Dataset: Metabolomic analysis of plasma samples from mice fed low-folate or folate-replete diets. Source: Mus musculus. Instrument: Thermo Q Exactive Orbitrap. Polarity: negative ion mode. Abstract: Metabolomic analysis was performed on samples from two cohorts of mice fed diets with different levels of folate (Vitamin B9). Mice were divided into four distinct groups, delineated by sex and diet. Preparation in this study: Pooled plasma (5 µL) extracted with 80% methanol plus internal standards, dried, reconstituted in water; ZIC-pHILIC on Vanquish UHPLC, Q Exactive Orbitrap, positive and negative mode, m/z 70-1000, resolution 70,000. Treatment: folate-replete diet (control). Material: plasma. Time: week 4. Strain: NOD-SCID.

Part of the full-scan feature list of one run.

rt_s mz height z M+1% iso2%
747 312.933 9.7e4 - - -
747 120.938 4.4e4 - - -
748 147.030 3.0e5 - - -
748 194.869 2.9e5 - - -
748 217.017 1.3e5 - - -
748 310.957 8.7e4 - - -
748 432.938 6.3e4 - - -
748 430.906 5.3e4 - - -
748 249.150 4.7e4 - - -
748 166.051 4.4e4 - - -
748 122.025 4.0e4 - - -
748 849.609 3.9e4 - - -
748 336.869 3.8e4 - - -
748 151.077 3.6e4 - - -
748 296.922 3.3e4 - - -
749 450.949 3.9e5 - - -
749 310.970 3.0e5 - - -
749 332.939 1.1e5 - - -
749 154.999 1.0e5 - - -
749 158.935 1.0e5 - - -
749 206.946 8.7e4 - - -
749 502.983 7.3e4 - - -
749 449.952 6.4e4 - - -
749 130.999 5.7e4 - - -
749 84.009 5.0e4 - - -
749 246.978 4.0e4 - - -
749 260.873 4.0e4 - - -
749 141.005 3.6e4 - - -
750 231.000 4.5e5 1 14 17
750 126.989 3.0e5 1 16 -
750 332.950 8.9e4 - - -
750 405.017 8.8e4 - - -
750 430.918 7.0e4 - - -
750 426.999 6.0e4 - - -
750 216.919 5.9e4 - - -
750 250.987 5.8e4 - - -
750 763.565 5.3e4 - - -
750 167.108 4.4e4 - - -
750 873.676 4.3e4 - - -
750 169.012 3.9e4 - - -
750 145.000 3.6e4 - - -
750 342.136 3.3e4 - - -
751 189.125 2.2e5 - - -
751 213.002 2.0e5 - - -
751 252.982 1.3e5 - - -
751 405.029 8.6e4 - - -
751 169.000 7.3e4 - - -
751 111.005 4.8e4 - - -
751 110.025 3.4e4 - - -
753 191.027 3.2e5 - - -
753 191.091 2.0e5 - - -
753 191.032 1.9e5 - - -
753 191.006 8.2e4 - - -
753 872.605 6.3e4 - - -
753 191.037 5.4e4 - - -
753 310.979 4.8e4 - - -
753 332.961 4.4e4 - - -
753 191.078 4.3e4 - - -
753 211.107 4.0e4 - - -
753 155.072 3.7e4 - - -
753 868.574 3.6e4 - - -
753 93.001 3.5e4 - - -
754 234.984 1.2e5 - - -
754 345.080 5.7e4 - - -
754 228.976 4.3e4 - - -
755 157.014 1.4e5 - - -
755 205.036 1.0e5 - - -
755 367.062 4.7e4 - - -
756 125.900 3.3e5 - - -
756 294.180 7.4e4 - - -
756 199.970 3.8e4 - - -
756 122.073 3.3e4 - - -
757 158.127 3.6e4 - - -
758 251.042 6.0e4 - - -
758 197.958 4.5e4 - - -
758 211.098 3.4e4 - - -
760 305.048 1.0e5 1 13 -
760 189.074 3.7e4 - - -
761 285.155 8.3e4 - - -
762 216.982 6.1e4 - - -
762 219.172 4.1e4 - - -
762 236.912 3.7e4 - - -
763 335.903 4.3e4 - - -
764 118.952 5.1e4 - - -
766 78.959 1.1e5 - - -
766 173.046 3.7e4 - - -
767 191.013 1.4e5 - - -
769 170.997 1.6e5 - - -
769 165.092 7.5e4 - - -
769 265.148 3.7e4 - - -
770 78.959 1.1e5 - - -
770 176.942 4.3e4 - - -
771 174.947 1.4e5 - - -
771 154.063 8.5e4 - - -
773 76.970 4.3e5 - - -
773 143.108 3.0e5 - - -
773 117.019 7.6e4 - - -
773 257.925 5.3e4 - - -
774 293.891 4.1e4 - - -
775 258.921 2.1e5 - - -
775 139.007 1.5e5 - - -
775 208.935 9.6e4 - - -
775 159.114 9.0e4 - - -
775 122.968 8.8e4 - - -
775 158.944 4.8e4 - - -
775 308.058 4.5e4 - - -
775 286.913 3.6e4 - - -
776 239.017 7.8e4 - - -
777 328.926 5.9e4 - - -
779 292.892 1.8e5 - - -
779 156.944 9.6e4 - - -
779 406.903 7.2e4 - - -
779 204.914 6.4e4 - - -
779 210.932 3.6e4 - - -
780 232.925 4.5e5 - - -
780 143.108 2.7e5 - - -
780 194.906 6.9e4 - - -
780 234.914 5.4e4 - - -
780 234.922 4.5e4 - - -
780 116.929 4.2e4 - - -
780 259.921 4.0e4 - - -
780 396.866 3.3e4 - - -
781 336.899 1.3e5 1 26 -
781 162.960 1.2e5 - - -
782 96.978 1.3e5 - - -
782 310.903 1.2e5 - - -
782 252.925 4.0e4 - - -
783 173.958 2.0e5 1 16 -
783 358.881 5.8e4 - - -
783 196.929 4.9e4 - - -
783 224.916 4.4e4 - - -
785 155.947 1.0e5 - - -
785 194.940 9.7e4 - - -
785 233.925 7.3e4 - - -
785 370.870 3.6e4 - - -
786 174.955 1.3e5 - - -
786 134.973 6.6e4 - - -
786 222.916 4.5e4 - - -
787 206.047 5.6e4 - - -
787 134.961 5.1e4 - - -
787 320.896 4.6e4 - - -
787 156.955 3.9e4 - - -
790 236.106 5.8e4 - - -
791 228.932 7.7e4 - - -
792 180.958 7.9e4 - - -
793 188.940 6.8e4 - - -
793 140.966 5.4e4 - - -
793 246.930 5.0e4 - - -
793 206.950 4.2e4 - - -
793 221.155 4.2e4 - - -
794 293.176 3.2e5 - - -
794 298.914 8.4e4 - - -
794 78.959 8.2e4 - - -
796 280.903 5.5e4 - - -
796 314.888 4.0e4 - - -
802 143.108 3.2e5 - - -
805 386.034 1.5e5 1 9 10
805 309.054 3.5e4 - - -
807 389.038 8.1e4 - - -
808 287.039 3.6e4 - - -
809 313.186 2.8e5 1 14 -
809 319.064 9.7e4 - - -
809 291.056 6.5e4 - - -
809 94.983 4.6e4 - - -
810 203.089 1.6e5 1 12 16
810 265.057 1.5e5 - - -
810 353.179 7.1e4 - - -
810 433.146 4.1e4 - - -
810 251.063 4.0e4 - - -
810 419.151 3.6e4 - - -
811 185.091 2.4e5 1 8 -
811 94.993 5.8e4 - - -
811 229.081 3.9e4 - - -
813 146.102 2.8e5 1 3 -
813 269.073 4.2e4 - - -
813 371.177 3.8e4 - - -
814 331.184 1.2e5 1 20 -
814 219.067 6.6e4 - - -
814 181.060 5.6e4 - - -
814 347.162 3.6e4 - - -
815 153.113 1.9e5 - - -
820 96.009 8.3e4 - - -
820 144.046 3.5e4 - - -
825 143.108 2.8e5 - - -
826 243.082 5.9e4 - - -
831 76.970 3.5e5 - - -
831 125.900 3.4e4 - - -
832 228.932 3.4e4 - - -
834 204.914 4.0e4 - - -
834 358.881 3.3e4 - - -
837 143.108 2.9e5 - - -
837 125.900 4.6e4 - - -
840 138.094 1.9e5 - - -
840 301.051 7.9e4 - - -
842 341.193 1.5e5 - - -
842 355.056 3.4e4 - - -
843 95.980 1.7e5 - - -
844 196.090 4.8e4 - - -
845 213.085 1.0e5 - - -
845 211.061 7.8e4 - - -
845 362.149 5.5e4 - - -
845 391.168 4.2e4 - - -
845 413.163 3.8e4 - - -
845 695.444 3.8e4 1 32 -
845 196.058 3.7e4 - - -
846 521.328 1.8e5 1 25 -
846 347.217 1.6e5 1 14 -
846 205.095 1.2e5 - - -
846 293.064 1.1e5 - - -
848 178.060 4.5e5 1 6 -
848 156.078 2.7e5 1 8 -
848 379.207 2.1e5 - - -
848 235.079 1.9e5 - - -
848 174.102 1.3e5 - - -
848 384.193 1.3e5 1 17 -
848 182.110 7.3e4 - - -
848 565.295 6.5e4 - - -
848 229.062 6.4e4 - - -
848 357.225 5.1e4 - - -
848 385.174 4.6e4 - - -
848 194.034 3.7e4 - - -
848 271.082 3.6e4 - - -
849 138.094 3.5e5 - - -
849 143.108 3.2e5 - - -
849 391.181 1.3e5 1 16 -
849 531.337 8.5e4 1 17 -
849 279.069 5.4e4 - - -
849 401.189 3.5e4 - - -
850 173.113 5.2e4 - - -
851 175.109 3.3e4 - - -
853 94.993 7.1e4 - - -
853 253.077 6.6e4 - - -
854 94.983 6.1e4 - - -
854 123.947 4.2e4 - - -
855 187.071 5.6e4 - - -
865 143.108 3.1e5 - - -
871 78.959 4.8e4 - - -
873 187.120 5.9e4 - - -
876 143.108 2.9e5 - - -
881 154.948 4.5e5 - - -
881 94.993 8.0e4 - - -
889 94.993 7.5e4 - - -
892 125.900 5.1e4 - - -
895 116.929 1.9e5 - - -
895 196.977 6.0e4 - - -
898 94.993 7.6e4 - - -
901 116.929 2.3e5 - - -
905 116.929 2.4e5 - - -
906 143.108 3.0e5 - - -
906 78.959 4.5e4 - - -
909 134.961 5.6e4 - - -
910 125.900 5.4e4 - - -
912 143.108 2.6e5 - - -
912 78.959 4.1e4 - - -
917 143.108 2.6e5 - - -
917 114.933 6.0e4 - - -
917 134.919 3.8e4 - - -
923 143.108 3.1e5 - - -
925 125.900 5.7e4 - - -
926 298.914 1.0e5 - - -
927 123.902 1.6e5 - - -
927 280.904 6.6e4 - - -
928 94.993 1.0e5 - - -
929 143.108 2.9e5 - - -
933 123.902 2.1e5 - - -
936 257.925 5.1e4 - - -
937 152.971 3.8e4 - - -
939 143.108 2.9e5 - - -
939 78.959 4.5e4 - - -
940 114.936 9.6e4 - - -
942 123.902 2.2e5 - - -
944 336.899 1.3e5 - - -
945 335.903 4.0e4 - - -
945 396.866 3.5e4 - - -
947 123.902 2.5e5 - - -
947 260.874 2.2e5 - - -
947 282.856 8.4e4 - - -
947 254.982 7.4e4 - - -
949 78.959 4.8e4 - - -
950 158.926 8.7e4 - - -
950 337.899 3.8e4 - - -
950 340.841 3.3e4 - - -
951 406.903 1.7e5 1 22 -
951 318.859 1.3e5 - - -
951 118.942 4.4e4 - - -
956 123.902 2.9e5 - - -
958 143.108 3.0e5 - - -
958 276.932 8.3e4 - - -
965 206.047 7.7e4 - - -
966 78.959 3.8e4 - - -
967 95.980 2.1e5 - - -
968 194.940 1.0e5 - - -
968 370.870 3.9e4 - - -
970 143.108 2.9e5 - - -
970 194.906 2.7e5 - - -
970 272.884 5.1e4 - - -
971 195.906 4.7e4 - - -
975 292.892 1.8e5 - - -
975 358.881 6.2e4 - - -
975 392.864 4.9e4 - - -
976 328.926 1.4e5 - - -
978 143.108 2.9e5 - - -
978 140.966 7.8e4 - - -
979 123.902 3.3e5 - - -
979 310.903 1.2e5 - - -
983 114.936 9.5e4 - - -
987 143.108 2.9e5 - - -
988 94.993 1.2e5 - - -
988 220.937 6.7e4 - - -
989 173.958 2.7e5 - - -
989 156.944 1.5e5 - - -
989 293.892 4.0e4 - - -
992 139.007 1.6e5 - - -
994 250.948 1.1e5 - - -
995 90.971 1.3e5 - - -
995 208.935 5.4e4 - - -
996 114.936 7.8e4 - - -
998 314.887 8.2e4 - - -
999 96.978 1.2e5 - - -
1000 380.863 3.5e4 - - -
1001 174.955 1.9e5 - - -
1001 155.947 1.4e5 - - -
1001 233.925 9.9e4 - - -
1001 116.960 4.5e4 - - -
1001 174.963 4.0e4 - - -
1004 114.936 8.6e4 - - -
1009 76.970 4.0e5 - - -
1009 143.108 2.5e5 - - -
1012 170.997 1.5e5 - - -
1016 143.108 2.7e5 - - -
1017 94.993 1.3e5 - - -
1017 320.896 7.1e4 - - -
1020 154.960 6.3e4 - - -
1021 94.993 1.4e5 - - -
1027 234.922 6.9e4 - - -
1028 114.936 8.3e4 - - -
1028 156.955 5.9e4 - - -
1032 122.968 1.6e5 - - -
1032 354.879 4.0e4 - - -
1033 234.933 4.2e4 - - -
1034 94.993 1.4e5 - - -
1034 336.869 4.2e4 - - -
1035 214.833 5.4e4 - - -
1039 254.920 6.6e4 - - -
1039 205.833 4.6e4 - - -
1040 414.846 4.2e4 1 33 -
1041 172.970 5.6e4 - - -
1045 94.993 1.4e5 - - -
1046 114.936 8.2e4 - - -
1049 212.835 4.4e4 - - -
1050 138.942 3.5e4 - - -
1051 222.916 1.0e5 - - -
1051 262.908 6.5e4 - - -
1051 376.862 4.6e4 - - -
1052 180.959 1.5e5 - - -
1052 204.914 1.4e5 - - -
1052 246.930 1.4e5 1 13 14
1052 312.012 7.1e4 - - -
1052 328.879 5.0e4 - - -
1052 224.916 4.2e4 - - -
1052 178.934 3.9e4 - - -
1054 312.902 6.8e4 - - -
1055 310.878 1.1e5 - - -
1055 377.984 5.2e4 - - -
1055 352.895 4.7e4 - - -
1055 394.852 4.7e4 - - -
1055 286.923 3.7e4 - - -
1056 416.842 7.5e4 - - -
1056 417.976 4.7e4 - - -
1057 169.099 9.0e4 - - -
1057 434.857 5.9e4 - - -
1057 336.889 5.8e4 - - -
1057 456.835 5.5e4 - - -
1057 540.821 4.9e4 - - -
1057 291.896 4.4e4 - - -
1057 474.849 3.6e4 - - -
1058 384.877 1.2e5 - - -
1058 417.862 5.6e4 - - -
1058 408.855 5.3e4 - - -
1058 409.868 5.3e4 - - -
1058 495.836 5.2e4 - - -
1058 303.903 5.0e4 - - -
1058 355.873 4.8e4 - - -
1058 373.886 4.8e4 - - -
1058 351.891 4.6e4 - - -
1058 203.835 4.4e4 - - -
1058 375.870 4.4e4 - - -
1058 389.871 4.3e4 - - -
1058 311.892 4.3e4 - - -
1058 640.783 3.7e4 - - -
1058 840.707 3.7e4 - - -
1058 397.859 3.6e4 - - -
1058 646.788 3.5e4 - - -
1058 364.874 3.4e4 - - -
1060 127.898 7.0e4 - - -
1060 746.751 5.7e4 - - -
1060 735.755 4.3e4 - - -
1060 515.832 3.9e4 - - -
1060 417.857 3.7e4 - - -
1061 621.798 4.7e4 - - -
